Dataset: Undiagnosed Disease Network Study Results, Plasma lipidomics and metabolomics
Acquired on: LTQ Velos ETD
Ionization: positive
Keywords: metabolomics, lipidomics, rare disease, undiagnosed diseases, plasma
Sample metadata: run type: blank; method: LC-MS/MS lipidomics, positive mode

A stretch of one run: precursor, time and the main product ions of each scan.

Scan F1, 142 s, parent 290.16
major: m/z 169.086; 227.128
moderate: m/z 273.133; 127.075; 185.117; 167.107; 290.160; 255.123; 237.113
minor: m/z 101.060

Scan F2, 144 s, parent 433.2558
major: m/z 417.226
moderate: m/z 416.319; 399.309; 415.378; 99.085; 157.041; 113.029; 123.161
minor: m/z 141.041; 398.420

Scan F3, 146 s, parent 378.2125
major: m/z 361.167; 360.224; 97.114; 115.095; 157.070; 123.057
moderate: m/z 101.012; 343.016; 248.205; 141.066

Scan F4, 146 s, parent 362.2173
major: m/z 345.198
moderate: m/z 362.215; 99.028; 344.268; 327.125; 157.091; 113.021; 97.118; 123.124; 115.088

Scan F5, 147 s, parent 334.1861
major: m/z 317.167; 316.294; 101.053
moderate: m/z 97.072; 99.070; 115.045; 157.055; 171.148; 113.017; 169.108

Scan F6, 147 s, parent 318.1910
major: m/z 301.138
moderate: m/z 157.049; 99.051; 97.091; 169.074
minor: m/z 283.194; 115.151; 113.066; 243.148; 95.065

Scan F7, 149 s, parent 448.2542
major: m/z 431.224; 430.463
moderate: m/z 318.206; 169.019; 413.225; 115.060; 157.050; 99.062; 429.482; 97.067

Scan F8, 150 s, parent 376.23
major: m/z 99.044
moderate: m/z 157.086; 97.065; 115.075; 142.099; 141.091; 113.060; 123.081; 169.087; 101.060

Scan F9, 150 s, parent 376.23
major: m/z 359.219; 157.057; 341.165
moderate: m/z 99.061; 97.058
minor: m/z 169.144; 113.136; 111.071; 123.062; 141.043

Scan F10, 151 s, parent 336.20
major: m/z 318.211; 97.065; 248.206; 123.081; 278.148
moderate: m/z 222.149; 99.044; 219.882; 270.209

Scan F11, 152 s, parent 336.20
major: m/z 318.180
moderate: m/z 319.149; 276.132; 300.296; 248.203; 278.136; 97.127; 115.153
minor: m/z 123.059; 98.958

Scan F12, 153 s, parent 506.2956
major: m/z 489.242; 471.240; 488.439
moderate: m/z 157.064; 376.288; 487.377; 123.052; 446.335; 470.457; 431.247

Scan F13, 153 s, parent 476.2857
major: m/z 459.316
moderate: m/z 441.292; 458.548
minor: m/z 346.320; 457.439; 113.009; 123.154; 416.234; 157.098; 399.290

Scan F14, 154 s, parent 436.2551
major: m/z 436.250; 419.232; 418.360
moderate: m/z 401.013; 99.012; 157.018; 376.172; 321.250; 123.091; 377.167

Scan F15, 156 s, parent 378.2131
major: m/z 361.257; 360.267; 99.037; 115.074; 157.083
moderate: m/z 97.110; 101.009; 113.058; 248.132; 141.097

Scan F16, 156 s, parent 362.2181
major: m/z 345.224
moderate: m/z 362.216; 344.163; 99.022; 97.037; 113.109; 101.138; 115.048; 111.136; 123.055

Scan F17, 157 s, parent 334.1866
major: m/z 317.138; 316.114; 171.196
moderate: m/z 97.061; 157.141; 169.146; 113.075; 115.052; 299.226; 149.151

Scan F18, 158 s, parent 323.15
major: m/z 323.148
moderate: m/z 263.126; 209.079
minor: m/z 123.042; 262.898; 193.084; 305.174; 235.131; 223.095; 280.909

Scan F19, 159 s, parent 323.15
major: m/z 305.167; 323.149; 263.122
moderate: m/z 209.028; 193.135; 265.128; 235.097; 277.243; 223.090; 123.020

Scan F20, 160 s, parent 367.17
major: m/z 367.173
moderate: m/z 123.042; 237.110
minor: m/z 307.152; 193.084; 253.105; 137.058; 207.100; 279.157; 209.079

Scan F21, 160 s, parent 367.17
major: m/z 349.164; 307.139; 237.098
moderate: m/z 279.197; 123.063; 253.202; 309.189; 193.095; 293.206; 265.207

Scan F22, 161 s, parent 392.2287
major: m/z 375.146
moderate: m/z 374.239; 357.169; 99.029; 157.085; 113.123; 97.133; 384.348; 320.211; 373.359

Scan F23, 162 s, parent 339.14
major: m/z 321.203; 279.125
moderate: m/z 209.077; 251.109; 281.228; 239.163; 123.010; 293.138; 303.320; 225.207

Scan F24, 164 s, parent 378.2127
major: m/z 361.285; 360.146; 99.075; 157.098
moderate: m/z 115.072; 123.120; 318.201; 111.146; 248.207; 343.204

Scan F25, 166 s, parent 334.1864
major: m/z 317.196; 316.230; 169.168
moderate: m/z 299.257; 171.091; 101.116; 157.088; 99.136; 113.148; 271.281

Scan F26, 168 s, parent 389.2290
major: m/z 371.231; 123.042; 123.081; 329.134; 164.930; 109.101; 121.101; 255.123; 161.849; 111.903

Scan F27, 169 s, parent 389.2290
major: m/z 389.224; 371.201; 372.207
moderate: m/z 329.159
minor: m/z 354.158; 353.225; 331.150; 345.134; 343.274; 347.259

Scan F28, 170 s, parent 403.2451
major: m/z 386.216; 385.282; 329.180
moderate: m/z 283.266; 343.193; 271.098; 368.336; 255.121; 361.218; 357.306

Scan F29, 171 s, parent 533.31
major: m/z 524.828; 515.212; 516.256
moderate: m/z 473.353; 475.345; 403.315; 498.262; 445.390; 419.312
minor: m/z 343.160

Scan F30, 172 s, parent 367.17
major: m/z 349.269; 307.192
moderate: m/z 237.105; 321.274; 279.169; 123.053; 253.080; 293.061; 331.263; 309.185

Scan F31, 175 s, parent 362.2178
major: m/z 345.272
moderate: m/z 344.299; 99.079; 101.128; 97.051; 113.042; 157.147; 327.191; 302.223; 123.156

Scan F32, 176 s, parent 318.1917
major: m/z 301.143
moderate: m/z 157.065; 99.052; 97.062; 169.070; 300.349
minor: m/z 115.072; 283.118; 243.067; 101.141

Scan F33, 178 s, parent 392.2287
major: m/z 375.187; 374.329
moderate: m/z 357.225; 99.067; 157.065; 113.036; 97.053; 332.143; 115.050; 111.130

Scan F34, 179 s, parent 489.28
major: m/z 480.902; 471.295; 472.292
moderate: m/z 454.295; 401.230; 429.190; 453.328; 359.306
minor: m/z 369.339; 243.016

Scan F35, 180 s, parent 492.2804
major: m/z 475.266; 474.417; 362.272; 457.241
moderate: m/z 432.305; 157.075; 123.143; 113.105; 139.141; 115.084

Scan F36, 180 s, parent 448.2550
major: m/z 431.250
moderate: m/z 413.148; 430.333; 318.240; 169.112; 123.044; 371.289; 99.122; 113.057; 115.089

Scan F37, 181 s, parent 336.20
major: m/z 318.206; 97.065; 318.167; 123.081; 113.059
moderate: m/z 131.069; 115.075; 99.044; 222.150; 204.139

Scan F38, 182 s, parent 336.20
major: m/z 318.184; 319.181
moderate: m/z 115.142; 301.215; 276.206; 222.269
minor: m/z 123.068; 290.240; 97.126; 278.163

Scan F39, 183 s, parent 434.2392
major: m/z 417.224; 399.195
moderate: m/z 416.339; 157.107; 99.043; 113.096; 123.138; 304.248
minor: m/z 357.292; 415.332

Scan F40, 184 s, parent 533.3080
major: m/z 524.879; 515.259; 516.239
moderate: m/z 473.242; 403.241; 498.306; 445.297; 521.706; 489.332; 475.160

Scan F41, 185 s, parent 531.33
major: m/z 514.353; 531.334; 513.272
moderate: m/z 401.301; 471.277; 443.289; 473.232; 496.267; 433.217; 341.096

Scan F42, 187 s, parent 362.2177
major: m/z 345.137
moderate: m/z 344.116; 99.058; 327.198; 97.116; 113.151; 157.146
minor: m/z 101.084; 115.075; 123.143

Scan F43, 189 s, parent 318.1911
major: m/z 301.083
moderate: m/z 157.026; 99.101; 97.068; 283.112
minor: m/z 169.075; 243.094; 115.072; 113.071; 109.053

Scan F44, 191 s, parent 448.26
major: m/z 431.226
moderate: m/z 413.301; 430.403; 318.278; 157.080; 169.058; 371.210; 115.143; 123.076; 113.149

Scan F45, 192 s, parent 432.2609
major: m/z 416.284; 415.333
moderate: m/z 398.308
minor: m/z 373.217; 345.188; 414.658; 375.219; 313.276; 335.125; 405.382

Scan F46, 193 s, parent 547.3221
major: m/z 529.320; 530.294; 417.280
moderate: m/z 512.259; 459.304; 489.256; 503.239; 528.562; 511.210; 487.277

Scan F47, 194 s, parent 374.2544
major: m/z 357.194; 146.086; 86.101
moderate: m/z 113.042; 356.396; 339.236; 297.168
minor: m/z 169.131; 123.063; 157.102

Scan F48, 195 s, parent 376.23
major: m/z 359.160; 157.026; 341.121
moderate: m/z 99.039; 358.397; 97.038
minor: m/z 113.088; 299.227; 169.056; 146.163

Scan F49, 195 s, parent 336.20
major: m/z 318.207; 97.065; 95.086; 222.146; 218.155; 204.141; 205.088
moderate: m/z 159.190; 245.275; 132.835

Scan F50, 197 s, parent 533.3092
major: m/z 524.797; 515.303; 516.365
moderate: m/z 473.234; 498.335; 403.183; 475.333; 525.434; 497.304; 521.947

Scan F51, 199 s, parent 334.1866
major: m/z 317.174; 316.290
moderate: m/z 171.172; 169.127; 97.114; 149.074; 99.133; 101.052; 113.090; 157.131

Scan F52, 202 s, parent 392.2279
major: m/z 375.215; 374.349
moderate: m/z 357.189; 113.060; 157.100; 99.019; 373.362; 115.141; 97.063; 123.078

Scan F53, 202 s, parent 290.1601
major: m/z 169.086
moderate: m/z 227.128; 127.075; 167.107; 185.117; 273.134; 101.060; 139.112; 255.123
minor: m/z 237.113

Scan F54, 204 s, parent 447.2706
major: m/z 431.301
moderate: m/z 413.217; 430.416; 318.205; 169.115; 157.156; 371.162; 97.087; 115.013; 99.040

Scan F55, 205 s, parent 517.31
major: m/z 499.308; 500.385
moderate: m/z 387.198; 457.287; 459.240; 443.295; 327.115; 482.305; 429.304; 481.375

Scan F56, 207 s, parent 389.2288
major: m/z 371.195; 372.176; 389.231
moderate: m/z 329.103; 354.275; 331.258
minor: m/z 353.306; 345.262; 343.237; 169.208

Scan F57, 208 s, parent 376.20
major: m/z 99.044; 157.086
moderate: m/z 97.065; 115.075; 142.099; 113.060; 141.091; 101.060; 123.081; 125.060

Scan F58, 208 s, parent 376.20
major: m/z 359.206; 157.092; 341.206
moderate: m/z 99.053; 358.323; 113.133
minor: m/z 97.053; 115.119; 299.076; 169.173

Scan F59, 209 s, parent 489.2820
major: m/z 480.765; 471.172; 472.221
moderate: m/z 454.185; 429.097; 359.176; 477.793; 431.325; 453.293
minor: m/z 401.240

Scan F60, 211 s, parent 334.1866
major: m/z 317.169; 316.277
moderate: m/z 101.112; 169.204; 171.146; 113.079; 157.154; 115.099; 149.160; 99.069
